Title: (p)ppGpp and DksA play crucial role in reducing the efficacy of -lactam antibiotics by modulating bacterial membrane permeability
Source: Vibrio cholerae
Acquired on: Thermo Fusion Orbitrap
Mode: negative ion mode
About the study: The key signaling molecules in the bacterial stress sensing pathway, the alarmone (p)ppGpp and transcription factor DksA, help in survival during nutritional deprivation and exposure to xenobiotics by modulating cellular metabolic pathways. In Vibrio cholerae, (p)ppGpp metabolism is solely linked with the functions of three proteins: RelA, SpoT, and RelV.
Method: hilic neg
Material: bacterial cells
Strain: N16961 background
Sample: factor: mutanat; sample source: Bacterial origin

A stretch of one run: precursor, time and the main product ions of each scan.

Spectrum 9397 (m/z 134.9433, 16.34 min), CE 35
Product m/z  Abund (%)
123.8539     56
91.0107      55
76.0409      50
75.0022      59
59.9881      51
59.0135      100

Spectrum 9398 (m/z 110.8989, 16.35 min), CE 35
Product m/z  Abund (%)
95.3249      81
92.2037      83
85.7933      88
69.1755      82
68.7487      75
68.6346      78
64.6470      75
55.6205      100

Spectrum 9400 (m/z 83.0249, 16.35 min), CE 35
Product m/z  Abund (%)
83.0245      100
79.9838      57
78.7647      59
50.6792      59

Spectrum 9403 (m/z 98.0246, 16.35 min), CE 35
Product m/z  Abund (%)
91.1414      81
84.8157      79
69.2172      87
66.6888      100
66.4545      91
64.2002      90
60.9926      79

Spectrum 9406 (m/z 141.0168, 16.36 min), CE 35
Product m/z  Abund (%)
59.0135      100
51.9281      1

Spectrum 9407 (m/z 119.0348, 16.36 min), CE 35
Product m/z  Abund (%)
59.0135      100

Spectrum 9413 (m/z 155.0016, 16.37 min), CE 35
Product m/z  Abund (%)
76.9695      2
59.0135      100

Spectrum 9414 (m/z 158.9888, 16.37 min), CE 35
Product m/z  Abund (%)
156.8416     2
108.9402     2
98.8539      2
61.0176      6
60.0168      2
59.0135      100

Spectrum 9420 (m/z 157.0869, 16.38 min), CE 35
Product m/z  Abund (%)
59.0135      100

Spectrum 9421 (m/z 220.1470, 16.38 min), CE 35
Product m/z  Abund (%)
220.1462     100
205.1234     33
150.0277     22
150.0035     28
149.9971     44
149.8947     24
69.0073      21
59.0134      44

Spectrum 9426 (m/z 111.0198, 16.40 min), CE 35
Product m/z  Abund (%)
111.0197     100
101.0894     55
98.7890      51
90.3703      42
60.8343      50
55.3771      44
54.5697      49
50.4698      48

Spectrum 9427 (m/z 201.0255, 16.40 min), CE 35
Product m/z  Abund (%)
176.6110     18
112.2947     18
109.9540     18
93.2740      15
89.5797      15
84.6195      18
77.6165      16
75.8637      18
74.8379      15
73.3235      19
64.7728      17
60.2682      21
59.0135      100
54.0829      16
50.4418      15

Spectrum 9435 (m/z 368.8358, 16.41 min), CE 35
Product m/z  Abund (%)
213.3662     42
205.3392     48
175.6538     49
173.5425     100
139.6649     51
132.9455     52
91.8130      44
83.8254      44
70.8370      43
66.8109      51
60.3813      38

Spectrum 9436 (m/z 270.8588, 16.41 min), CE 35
Product m/z  Abund (%)
238.8678     81
223.8364     69
190.2375     79
129.8456     71
93.9933      75
59.0135      100
55.9388      72

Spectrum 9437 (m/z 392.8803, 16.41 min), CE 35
Product m/z  Abund (%)
275.6974     29
207.0548     25
156.9910     38
126.8696     27
99.1119      27
80.9136      28
59.0134      100
56.9249      26

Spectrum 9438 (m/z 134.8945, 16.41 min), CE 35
Product m/z  Abund (%)
134.8941     100
107.0361     32
99.9253      48
77.9460      27
59.0134      67

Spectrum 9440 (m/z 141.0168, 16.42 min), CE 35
Product m/z  Abund (%)
78.9185      1
59.0135      100

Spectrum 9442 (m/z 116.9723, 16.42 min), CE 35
Product m/z  Abund (%)
85.0457      37
75.0082      38
59.0133      100
54.9767      35
53.9085      40
50.9781      31

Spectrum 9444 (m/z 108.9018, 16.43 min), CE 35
Product m/z  Abund (%)
100.8253     97
91.3847      85
91.0608      100
79.6733      81
74.8561      74
70.9905      86
66.4399      85
62.9743      86
62.3537      79

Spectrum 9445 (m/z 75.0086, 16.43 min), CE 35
Product m/z  Abund (%)
75.0082      100
70.5432      25
65.8721      36
57.5562      30

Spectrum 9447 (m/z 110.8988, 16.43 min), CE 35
Product m/z  Abund (%)
106.5088     93
82.4117      100

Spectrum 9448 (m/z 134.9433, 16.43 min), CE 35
Product m/z  Abund (%)
59.0134      100
51.9369      45

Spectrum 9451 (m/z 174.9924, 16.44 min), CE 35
Product m/z  Abund (%)
132.9817     20
78.0696      19
59.0135      100
53.0159      16

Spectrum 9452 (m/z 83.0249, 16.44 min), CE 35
Product m/z  Abund (%)
83.0246      100
81.2285      63
78.3244      76
77.2998      72
75.7687      65
55.4240      68
51.2334      59

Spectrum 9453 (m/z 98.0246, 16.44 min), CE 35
Product m/z  Abund (%)
98.0241      74
69.5979      75
66.1237      100
61.6912      86
57.9338      74

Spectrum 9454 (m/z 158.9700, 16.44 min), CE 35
Product m/z  Abund (%)
90.9165      2
61.0176      7
60.0167      4
59.0135      100

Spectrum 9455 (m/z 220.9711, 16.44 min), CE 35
Product m/z  Abund (%)
192.9515     47
166.9835     50
150.0081     49
149.9833     56
109.1306     41
68.8919      39
67.8983      42
59.0134      100

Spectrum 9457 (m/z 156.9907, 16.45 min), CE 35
Product m/z  Abund (%)
59.0135      100

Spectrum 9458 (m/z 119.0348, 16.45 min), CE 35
Product m/z  Abund (%)
59.0135      100

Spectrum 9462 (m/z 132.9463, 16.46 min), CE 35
Product m/z  Abund (%)
113.1667     16
99.6191      16
96.0851      18
77.7567      16
71.5861      17
64.9555      16
59.0135      100
52.1437      15

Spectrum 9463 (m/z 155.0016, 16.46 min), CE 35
Product m/z  Abund (%)
76.9697      3
59.0135      100

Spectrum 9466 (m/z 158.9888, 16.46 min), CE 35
Product m/z  Abund (%)
151.8172     2
81.9846      2
61.0177      4
60.0168      3
59.0135      100
57.9170      2

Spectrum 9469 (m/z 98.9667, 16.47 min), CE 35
Product m/z  Abund (%)
94.3182      40
93.6690      34
84.4159      42
80.0106      32
69.4816      43
60.9926      100
59.0133      40

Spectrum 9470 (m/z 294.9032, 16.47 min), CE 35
Product m/z  Abund (%)
263.9264     13
168.1079     12
134.0635     11
59.0135      100

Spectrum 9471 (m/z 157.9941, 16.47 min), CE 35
Product m/z  Abund (%)
109.8946     2
90.0831      2
62.0133      2
60.0168      27
59.0135      100

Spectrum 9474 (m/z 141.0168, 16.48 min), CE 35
Product m/z  Abund (%)
78.9183      2
59.0135      100

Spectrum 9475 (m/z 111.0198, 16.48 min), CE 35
Product m/z  Abund (%)
111.0195     100
108.3186     37
91.9594      33
86.1959      30
82.4318      32
71.5653      34
71.5629      40
68.5132      33
60.6083      30
57.3372      35

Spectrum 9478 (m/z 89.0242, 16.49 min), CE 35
Product m/z  Abund (%)
89.0239      100

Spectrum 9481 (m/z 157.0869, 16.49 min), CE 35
Product m/z  Abund (%)
59.0135      100

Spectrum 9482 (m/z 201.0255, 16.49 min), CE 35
Product m/z  Abund (%)
170.1180     15
108.9322     13
99.9695      16
59.0135      100

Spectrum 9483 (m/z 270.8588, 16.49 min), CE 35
Product m/z  Abund (%)
257.8449     94
106.0859     79
102.8614     82
87.0043      79
82.0030      79
81.9778      91
74.8834      97
74.1009      100

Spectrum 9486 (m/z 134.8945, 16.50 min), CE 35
Product m/z  Abund (%)
134.8942     100
99.9254      80
64.9914      44
59.0134      96

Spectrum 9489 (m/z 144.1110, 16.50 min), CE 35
Product m/z  Abund (%)
113.0423     59
107.1364     62
72.0786      70
62.0227      60
61.9879      100

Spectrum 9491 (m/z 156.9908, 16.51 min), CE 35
Product m/z  Abund (%)
59.0135      100

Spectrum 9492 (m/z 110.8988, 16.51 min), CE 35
Product m/z  Abund (%)
104.1068     92
71.6684      78
70.7676      89
70.5756      89
67.4175      98
67.1350      96
65.1082      100
58.8306      97
58.4863      94
57.3421      88

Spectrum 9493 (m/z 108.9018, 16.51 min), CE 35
Product m/z  Abund (%)
69.5499      94
63.9427      100
54.1847      88
52.8427      93

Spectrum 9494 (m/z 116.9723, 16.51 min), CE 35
Product m/z  Abund (%)
105.2087     43
94.8777      40
67.4994      51
59.0134      100
52.4028      39
51.8589      41

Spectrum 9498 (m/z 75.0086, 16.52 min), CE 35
Product m/z  Abund (%)
75.0082      100
72.5243      29
65.7154      25
54.9176      24

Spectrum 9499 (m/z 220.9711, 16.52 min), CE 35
Product m/z  Abund (%)
184.0630     49
166.9834     79
149.1862     48
122.8758     48
117.9361     50
92.0082      55
59.0133      100

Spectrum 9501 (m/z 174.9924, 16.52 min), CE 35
Product m/z  Abund (%)
132.9808     22
123.1973     15
88.7250      20
87.0339      16
59.0134      100
52.8184      16

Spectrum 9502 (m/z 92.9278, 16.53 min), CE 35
Product m/z  Abund (%)
89.0568      35
72.1022      30
69.8947      39
65.0141      92
64.0064      48
63.0730      34
59.0134      100
55.9021      35
